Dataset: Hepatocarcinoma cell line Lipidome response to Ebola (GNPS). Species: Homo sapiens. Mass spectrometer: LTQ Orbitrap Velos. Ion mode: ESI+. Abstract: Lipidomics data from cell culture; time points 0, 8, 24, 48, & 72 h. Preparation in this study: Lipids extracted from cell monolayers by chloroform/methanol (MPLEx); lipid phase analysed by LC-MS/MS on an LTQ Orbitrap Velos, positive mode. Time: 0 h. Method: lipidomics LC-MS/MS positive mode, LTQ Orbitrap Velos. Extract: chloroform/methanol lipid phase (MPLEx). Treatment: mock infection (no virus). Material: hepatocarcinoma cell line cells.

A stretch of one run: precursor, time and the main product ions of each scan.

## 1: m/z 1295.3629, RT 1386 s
Product m/z   Abundance (%)
1261.1288     100
1280.3218     52
1173.5009     45
833.4785      42
430.3018      35
969.2963      35
1174.5496     32
1099.5660     31
1003.7650     29
1279.1436     26
993.8920      26
1245.7948     25
1044.0076     24
325.1483      23

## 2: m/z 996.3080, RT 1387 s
Product m/z   Abundance (%)
355.0700      100
285.0102      63
359.0308      39
341.0175      37
281.0525      27
299.0620      22
570.7075      17
775.9142      16
149.0455      16
678.2553      15
514.1215      13
610.4319      13
777.4845      13
151.9855      13

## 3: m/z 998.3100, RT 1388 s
Product m/z   Abundance (%)
355.1322      100
371.1320      100
445.1940      81
447.2498      71
356.1489      62
429.0757      61
431.1596      55
341.0956      54
430.2122      51
446.3788      51
373.1783      50
372.1914      41
357.1481      40
519.2461      35

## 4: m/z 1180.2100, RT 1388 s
Product m/z   Abundance (%)
1163.3429     100
1162.6869     79
1043.1904     61
1051.5530     52
1120.9948     47
606.1359      40
1135.8650     40
1174.8927     33
1164.5688     33
982.1754      30
1143.8134     24
1057.2096     23
1034.8441     22
876.6150      21

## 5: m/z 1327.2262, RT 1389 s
Product m/z   Abundance (%)
1189.2800     100
1293.3488     99
1276.7552     69
1115.2631     67
1203.3579     66
1277.4930     52
1221.4045     39
1101.1305     38
1205.4186     28
1188.5452     21
1310.2498     19
1219.3989     18
1175.5980     18
1152.3263     15

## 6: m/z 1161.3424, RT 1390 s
Product m/z   Abundance (%)
1113.3763     100
1112.6196     56
1106.4683     51
1127.2472     50
355.1411      47
428.8553      45
1144.5938     34
356.0666      33
940.2692      33
503.1456      33
809.8936      31
821.5439      29
824.2293      24
357.0076      23

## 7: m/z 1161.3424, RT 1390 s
Product m/z   Abundance (%)
1112.3248     100
355.0212      43
430.2156      32
1111.6002     32
1143.7804     28
1074.0402     27
1072.8750     24
504.2209      23
342.0297      22
1094.0093     21
1041.2227     20
372.1782      20
1110.3688     17
1144.7572     15

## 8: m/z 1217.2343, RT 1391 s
Product m/z   Abundance (%)
1160.2083     100
1200.8951     93
1181.5985     86
1070.1583     61
1130.3112     59
798.3844      40
813.9119      32
1129.5665     31
639.4098      30
1120.6304     29
968.0287      29
1183.0588     27
576.5680      26
907.7641      26

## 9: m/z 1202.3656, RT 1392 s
Product m/z   Abundance (%)
1115.1917     100
1142.7848     92
1185.1072     84
1138.4203     58
836.0190      53
1173.0499     44
862.8493      42
1161.1464     38
1013.7084     35
955.0086      35
937.6193      32
1146.2126     31
953.1722      30
562.4399      29

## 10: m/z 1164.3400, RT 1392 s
Product m/z   Abundance (%)
1115.1566     100
429.1345      45
357.1885      39
1129.3082     29
989.0564      24
430.0218      23
786.5721      22
358.1848      22
1042.8019     20
1146.1372     19
1104.3827     19
833.6067      19
309.2732      18
999.1345      18

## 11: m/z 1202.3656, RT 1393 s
Product m/z   Abundance (%)
1114.2131     100
1040.2159     37
1185.0649     27
1117.9008     24
1113.2133     23
853.9252      22
690.9926      19
1157.5468     18
918.5114      17
839.8416      17
1116.6359     15
1166.4025     15
1141.8635     14
743.7039      14

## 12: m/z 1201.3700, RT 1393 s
Product m/z   Abundance (%)
1113.3960     100
1183.5151     77
987.0526      77
1141.7428     76
573.6318      76
988.0098      73
319.3628      64
1115.8317     61
1089.8036     59
871.7770      49
1098.9740     44
1157.4288     43
1143.7990     39
996.5480      37

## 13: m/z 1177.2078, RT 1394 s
Product m/z   Abundance (%)
1118.0896     100
1090.1678     64
835.7823      58
1168.6021     51
1034.1506     43
1160.6741     42
892.7747      41
1071.4001     41
650.6920      34
845.2255      33
1142.8234     33
660.1027      31
883.3513      31
919.3372      30

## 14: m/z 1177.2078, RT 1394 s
Product m/z   Abundance (%)
1091.7639     100
1159.8816     75
1128.0636     29
1070.2733     26
1089.2163     24
1118.8700     23
1054.2614     23
832.2386      18
1015.9926     18
1092.7638     17
896.6767      15
1040.3960     14
995.0115      14
642.6860      14

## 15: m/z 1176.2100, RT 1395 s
Product m/z   Abundance (%)
1090.6624     100
1091.8846     44
1069.1302     12
1115.8665     9
1116.8142     6
797.7080      5
888.9439      5
1158.8635     5
1053.2816     4
810.4813      4
839.5394      4
1157.9606     4
1002.1965     4
531.5602      4

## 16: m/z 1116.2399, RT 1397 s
Product m/z   Abundance (%)
1082.2806     100
1010.2880     63
1068.2102     54
994.4088      49
1100.3914     29
980.4120      26
906.2659      20
979.7316      19
1084.3193     18
1099.7777     16
993.4340      11
1081.1143     11
1009.1044     10
905.3229      9

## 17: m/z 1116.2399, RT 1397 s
Product m/z   Abundance (%)
1081.2542     100
1009.1667     83
993.2411      59
1067.3428     53
979.1522      44
905.2266      30
1099.3695     29
1083.3762     21
891.0882      15
1098.5143     14
817.2200      9
1066.2568     8
835.7894      8
831.1732      7

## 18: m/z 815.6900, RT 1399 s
Product m/z   Abundance (%)
184.0602      100
797.8082      30
185.0694      26
186.1252      8
796.8023      4

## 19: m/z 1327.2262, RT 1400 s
Product m/z   Abundance (%)
1277.2789     100
1189.2017     93
1293.3956     35
1276.5795     28
1101.2041     25
1292.6198     23
1203.0601     21
1205.3470     20
1221.2875     18
835.8607      16
1220.3755     16
1114.3170     14
1100.2883     13
1115.2883     10

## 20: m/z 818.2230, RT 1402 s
Product m/z   Abundance (%)
355.0687      100
184.0540      47
281.0496      17
503.1275      16
429.0805      12
185.0443      9
266.9549      7
299.0483      7
341.0300      6
577.1895      5
415.0688      4
285.0161      4
799.7789      4
185.9988      3

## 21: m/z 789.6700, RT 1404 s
Product m/z   Abundance (%)
184.0429      100
770.7219      18
185.0155      16
771.7247      7

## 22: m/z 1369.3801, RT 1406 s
Product m/z   Abundance (%)
1335.5161     100
1334.5946     43
429.2028      24
356.8321      21
578.1584      21
503.2382      17
505.2252      16
1333.3453     16
341.1311      15
430.2072      15
1199.1797     10
1319.5005     10
431.1196      8
355.0770      7

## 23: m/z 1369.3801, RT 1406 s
Product m/z   Abundance (%)
1334.2178     100
429.1307      39
1332.9558     29
355.0954      26
430.0566      24
503.1655      22
504.2286      10
355.9907      8
324.9894      7
1318.0966     6
445.3239      6
651.2092      5
1281.5702     5
281.9910      4

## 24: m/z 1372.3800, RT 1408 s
Product m/z   Abundance (%)
1337.5409     100
1336.7524     76
431.1130      49
355.2754      49
1335.8868     38
429.1636      36
356.1874      29
357.2254      24
373.2283      24
809.8892      22
432.2271      21
430.2108      19
800.2781      17
1097.6411     17

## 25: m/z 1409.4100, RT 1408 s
Product m/z   Abundance (%)
964.9025      100
1233.4121     89
1099.3999     80
1014.0314     74
1096.5636     66
1046.6049     65
872.6366      56
814.8822      55
1153.6649     52
851.0541      44
1352.2640     43
1350.3412     41
1209.1388     40
812.2194      38

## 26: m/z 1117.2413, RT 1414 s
Product m/z   Abundance (%)
1011.1592     100
1069.1338     96
1083.2648     92
995.2455      88
981.1988      82
1085.2429     46
907.1476      37
1010.2741     35
892.9537      32
980.2888      26
994.3268      21
1101.0482     21
1084.3549     20
1009.3617     16

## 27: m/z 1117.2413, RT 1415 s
Product m/z   Abundance (%)
1082.3234     100
1010.2372     63
1068.3182     61
980.0756      53
994.3105      46
1009.3344     23
1084.1967     22
993.4909      21
906.2336      16
892.2953      16
979.0276      16
1099.9185     16
1074.9796     12
835.6903      12

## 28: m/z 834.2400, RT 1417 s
Product m/z   Abundance (%)
355.0706      100
357.0681      67
356.0710      51
221.0846      46
281.0515      38
299.0621      34
149.0450      30
417.0353      20
415.0371      19
239.0952      18
225.0434      16
341.0180      15
283.0487      15
359.0288      14

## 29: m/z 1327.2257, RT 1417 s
Product m/z   Abundance (%)
1277.2881     100
1189.2668     78
1205.2147     70
1293.2666     53
1221.1925     45
1101.2921     41
1203.3986     29
781.6962      22
1115.3081     18
834.4022      13
1243.1309     13
799.7708      12
1220.3157     12
962.9451      12

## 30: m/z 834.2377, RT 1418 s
Product m/z   Abundance (%)
357.0677      100
355.0698      61
652.5999      60
149.0448      52
221.0843      51
356.0708      48
358.0670      39
281.0509      38
299.0616      37
301.0592      34
283.0484      34
223.0805      30
222.0844      26
359.0632      26
